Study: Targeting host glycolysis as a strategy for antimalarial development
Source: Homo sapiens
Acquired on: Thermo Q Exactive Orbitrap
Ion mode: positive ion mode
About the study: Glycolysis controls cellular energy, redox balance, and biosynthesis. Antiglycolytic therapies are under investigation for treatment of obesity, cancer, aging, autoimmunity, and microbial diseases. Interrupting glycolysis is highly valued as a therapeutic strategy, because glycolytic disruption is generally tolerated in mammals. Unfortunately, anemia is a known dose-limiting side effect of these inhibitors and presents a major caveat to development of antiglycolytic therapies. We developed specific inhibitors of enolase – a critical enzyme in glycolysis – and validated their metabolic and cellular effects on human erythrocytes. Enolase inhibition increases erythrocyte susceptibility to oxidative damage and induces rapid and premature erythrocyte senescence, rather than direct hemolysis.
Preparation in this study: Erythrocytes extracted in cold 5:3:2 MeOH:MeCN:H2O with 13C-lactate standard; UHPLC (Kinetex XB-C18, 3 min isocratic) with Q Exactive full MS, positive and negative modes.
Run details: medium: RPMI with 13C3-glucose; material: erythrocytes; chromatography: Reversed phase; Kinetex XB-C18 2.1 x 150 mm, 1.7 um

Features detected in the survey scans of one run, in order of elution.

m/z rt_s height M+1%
99.014 34 2.5e5 -
150.951 35 1.5e5 -
96.962 35 9.8e4 -
307.083 35 8.9e4 -
114.957 35 8.1e4 -
99.092 36 7.1e4 -
210.933 37 7.0e4 -
303.058 38 2.2e5 -
266.233 38 8.7e4 -
131.123 38 7.9e4 -
163.050 38 7.1e4 -
419.316 38 7.0e4 -
238.928 38 7.0e4 -
195.138 38 6.6e4 -
217.957 39 2.0e5 -
145.035 39 7.8e4 -
161.012 39 7.2e4 -
308.091 39 6.7e4 -
245.078 39 6.2e4 -
100.015 39 1.2e5 -
445.120 39 1.1e5 -
159.962 39 8.0e4 -
264.873 39 7.8e4 -
115.059 39 7.0e4 -
217.990 39 6.9e4 -
88.005 39 6.8e4 -
175.909 39 6.8e4 -
183.081 39 6.6e4 -
189.128 39 6.5e4 -
172.097 39 6.1e4 -
164.079 39 6.0e4 -
160.973 40 1.6e5 -
119.951 40 7.8e4 -
146.118 40 6.3e4 -
109.077 40 5.9e4 -
139.018 41 9.4e4 -
111.522 41 8.1e4 -
111.520 41 7.5e4 -
68.994 41 7.4e4 -
99.014 41 2.7e5 -
